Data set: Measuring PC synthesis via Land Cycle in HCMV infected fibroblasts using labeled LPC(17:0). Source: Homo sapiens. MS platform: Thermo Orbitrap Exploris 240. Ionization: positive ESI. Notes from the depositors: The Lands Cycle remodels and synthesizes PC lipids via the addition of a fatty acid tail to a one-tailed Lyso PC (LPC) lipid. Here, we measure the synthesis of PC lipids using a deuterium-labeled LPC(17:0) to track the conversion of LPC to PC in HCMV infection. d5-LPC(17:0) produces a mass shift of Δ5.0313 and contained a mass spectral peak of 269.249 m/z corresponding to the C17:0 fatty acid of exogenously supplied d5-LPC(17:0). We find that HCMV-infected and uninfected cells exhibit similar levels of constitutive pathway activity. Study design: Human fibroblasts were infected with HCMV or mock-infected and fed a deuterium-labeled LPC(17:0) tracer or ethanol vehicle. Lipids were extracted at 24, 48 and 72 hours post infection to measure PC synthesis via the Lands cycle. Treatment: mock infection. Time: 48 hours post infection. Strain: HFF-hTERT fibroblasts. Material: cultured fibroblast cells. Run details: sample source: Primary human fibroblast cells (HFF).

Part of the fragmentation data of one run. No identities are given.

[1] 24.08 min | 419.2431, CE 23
strong (>30%): 69.6745 79.6658 81.2042 90.5399 90.7578 98.1954 99.6296 121.7671 144.5663 282.9044 350.8929

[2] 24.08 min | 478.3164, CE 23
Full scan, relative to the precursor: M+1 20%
strong (>30%): 62.6112 63.9131 70.2998 86.5214 90.2231 115.6237 117.0187 173.4249 215.6602 433.2791

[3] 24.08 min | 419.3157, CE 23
strong (>30%): 52.9371 73.0627 85.0857 86.9593 91.9452 128.0734 168.8634 350.8928

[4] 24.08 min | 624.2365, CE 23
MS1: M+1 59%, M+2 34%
strong (>30%): 66.9581 78.8825 83.9883 90.9445 107.8572 137.0713 474.6743

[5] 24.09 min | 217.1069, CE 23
strong (>30%): 155.0703 217.1062
medium (5-30%): 54.9861 192.7897

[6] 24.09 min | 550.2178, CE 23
strong (>30%): 101.8542 149.0790 267.1137 479.8254 485.9700

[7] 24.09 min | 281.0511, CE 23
strong (>30%): 80.0223 83.1166 199.1955 216.9927 220.2239 281.0505

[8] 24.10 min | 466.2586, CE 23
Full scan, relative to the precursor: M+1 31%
strong (>30%): 86.0221 97.9628 171.8577 242.0286

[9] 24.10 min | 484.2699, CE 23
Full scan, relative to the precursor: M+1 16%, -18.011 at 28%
strong (>30%): 90.9770 91.9292 334.7110 470.0070 484.2748

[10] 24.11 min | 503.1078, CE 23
strong (>30%): 281.0521 299.0628 415.0370
medium (5-30%): 149.0449 167.0557 233.2348 413.3703 503.1078

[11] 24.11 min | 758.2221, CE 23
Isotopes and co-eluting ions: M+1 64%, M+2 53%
strong (>30%): 281.0514 299.0617 355.0693 415.0370 429.0885 503.1068
medium (5-30%): 149.0447 167.0555 221.0847 225.0436 239.0949 295.1037 359.0287
weak (<5%): 88.9781 107.9667 341.0188 387.9600 563.0746

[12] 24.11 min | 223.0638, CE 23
strong (>30%): 203.0852 223.0637
medium (5-30%): 63.8943

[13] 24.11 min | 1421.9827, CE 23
strong (>30%): 1421.9736
medium (5-30%): 173.1539 199.8981 269.1413 597.5883 599.7286 773.0327 1408.4366

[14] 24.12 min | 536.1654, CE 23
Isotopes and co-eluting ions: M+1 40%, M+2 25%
strong (>30%): 202.0658 281.0498 299.0616 415.0378 503.1086
medium (5-30%): 190.1580 238.1804 239.7533 263.8476 278.8505 293.8180 300.7353 366.1713 471.4604 526.8123

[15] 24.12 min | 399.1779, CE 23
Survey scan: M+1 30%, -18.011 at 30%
strong (>30%): 399.1776
weak (<5%): 59.5175 80.3892 100.8105 103.0771 117.8222 121.2222 149.6259

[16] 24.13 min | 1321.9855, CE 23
strong (>30%): 1321.9850
medium (5-30%): 241.8728 379.9130 998.8975 1043.1687

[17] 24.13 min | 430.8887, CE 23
strong (>30%): 55.0161 71.0872 74.9752 83.0014 133.9299 360.0278 361.0262 418.8058

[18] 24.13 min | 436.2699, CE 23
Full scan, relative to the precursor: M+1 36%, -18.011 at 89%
strong (>30%): 51.4803 56.4863 57.1317 61.3503 63.3588 75.0349 78.1216 98.4159 103.7229 120.8083 135.3016 140.0481 161.3936 218.3234 218.6689 312.4515 417.8934

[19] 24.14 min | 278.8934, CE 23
strong (>30%): 57.5652 70.8737 75.1722 112.9380 125.4601 168.5163

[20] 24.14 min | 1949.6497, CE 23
strong (>30%): 185.1839 190.5707 312.0959 529.4809 638.4515 646.1827

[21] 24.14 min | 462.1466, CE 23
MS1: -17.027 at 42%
strong (>30%): 56.4903 57.1816 73.2589 81.2749 84.7067 100.3867 112.0165 112.2961 127.7602 144.4680 197.7554 244.3161 246.6308 247.5031 263.0787 320.7920

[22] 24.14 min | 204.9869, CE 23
strong (>30%): 204.9866
medium (5-30%): 77.1055 84.9598 100.0104 107.9957

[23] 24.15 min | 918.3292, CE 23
strong (>30%): 151.1421 210.8613 240.0343 350.1453 381.2142 491.9926 616.5626 822.4632

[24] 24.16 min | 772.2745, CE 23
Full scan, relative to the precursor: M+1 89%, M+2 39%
strong (>30%): 88.9780 89.0140 120.0565 125.0981 133.9124 229.1982 243.9208 369.1226 472.1537

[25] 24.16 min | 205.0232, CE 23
strong (>30%): 205.0232
medium (5-30%): 59.0794 73.9599 88.9781 187.0182

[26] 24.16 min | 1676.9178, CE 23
strong (>30%): 165.2089 210.9862 388.4446 427.5979 494.3595 946.3042 1354.9698 1622.0482

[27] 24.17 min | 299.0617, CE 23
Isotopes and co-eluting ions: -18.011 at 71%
strong (>30%): 58.9890 95.0799 149.0252 267.9315 299.0613

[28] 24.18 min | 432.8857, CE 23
strong (>30%): 71.1003 103.8955 104.1433 106.1104 188.1357 192.8595 301.0662 431.2694

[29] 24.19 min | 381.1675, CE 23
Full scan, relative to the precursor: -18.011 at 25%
strong (>30%): 381.1669
medium (5-30%): 188.0988 203.0601 210.1360 232.0550

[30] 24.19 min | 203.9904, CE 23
strong (>30%): 203.9908
medium (5-30%): 58.9898 70.0232 73.1022 99.0795

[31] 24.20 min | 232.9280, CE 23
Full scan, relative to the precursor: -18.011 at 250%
strong (>30%): 50.0339 125.0649 131.9828

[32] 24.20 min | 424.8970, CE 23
strong (>30%): 73.9728 110.0275

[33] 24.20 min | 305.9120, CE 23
strong (>30%): 100.2112 109.0994 109.3270 202.0658 262.0821 265.6400 268.6558 278.5007

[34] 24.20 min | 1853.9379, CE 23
strong (>30%): 161.8801 217.4526 295.3989 752.0104 884.3098

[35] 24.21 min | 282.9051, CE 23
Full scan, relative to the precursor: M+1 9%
strong (>30%): 57.0081 58.0444 61.0490 64.8927 84.1044 88.8731 151.1532 158.8821

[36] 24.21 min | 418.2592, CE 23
strong (>30%): 235.0580 250.0564 282.9047 341.7012 350.8915

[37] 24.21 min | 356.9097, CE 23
strong (>30%): 93.9223 160.1700 202.0657 228.9158

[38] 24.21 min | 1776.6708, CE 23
strong (>30%): 177.9415 318.4308 319.1072 343.0506 358.4096 414.5751 674.8102 1369.7183 1767.1782

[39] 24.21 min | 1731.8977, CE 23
strong (>30%): 204.1868 217.7921 285.4649 375.0236 492.8107 496.3215 536.3027 1486.8304

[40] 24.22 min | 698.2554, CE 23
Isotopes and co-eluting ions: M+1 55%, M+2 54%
strong (>30%): 96.9409 221.0840 239.0944 287.1566 295.1035 369.1208
medium (5-30%): 198.7840 199.2343 504.7442 684.2417

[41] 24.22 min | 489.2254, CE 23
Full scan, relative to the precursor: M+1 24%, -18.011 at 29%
strong (>30%): 489.2246
medium (5-30%): 67.9463 105.9750 194.2288 202.0658 321.2313 397.1808

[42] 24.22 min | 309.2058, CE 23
strong (>30%): 51.8639 59.9476 63.6936 79.3530 84.1951 97.4968 127.5938 147.0368

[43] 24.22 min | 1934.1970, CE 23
strong (>30%): 191.6160 222.4856 223.4772 336.3944 430.5714 736.8699 858.3711 872.2658 1025.0243 1533.6542 1828.8011

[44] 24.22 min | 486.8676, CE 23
strong (>30%): 54.3537 55.6014 58.2814 58.4748 67.3336 83.1589 101.8102 115.4350 152.5528 163.4349 297.7074 359.2961 428.2392

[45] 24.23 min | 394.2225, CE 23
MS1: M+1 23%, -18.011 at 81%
strong (>30%): 68.9763 88.9909 97.8972 134.9612 202.0655 227.1707 354.2823

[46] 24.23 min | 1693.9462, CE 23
strong (>30%): 171.8006 239.8467 262.3615 417.2415 450.9695 630.3163 886.1235

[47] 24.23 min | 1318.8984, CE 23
strong (>30%): 189.0606 275.1571 294.3326 334.7305 534.8528 598.0991 1006.8291 1142.7365

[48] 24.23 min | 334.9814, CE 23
strong (>30%): 54.3300 60.0774 62.7470 78.8437 84.3150 89.1396 100.6462 119.9766 138.4323 205.0230

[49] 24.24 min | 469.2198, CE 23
strong (>30%): 227.0743 293.0608 350.9319 464.7406 469.2190
medium (5-30%): 107.9900 303.7762

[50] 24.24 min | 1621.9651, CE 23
strong (>30%): 1621.9681
medium (5-30%): 150.3099 159.9405 221.4389 317.2602 725.9794 1017.5599 1054.1373 1182.8594

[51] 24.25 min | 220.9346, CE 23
strong (>30%): 90.9766
medium (5-30%): 117.9627
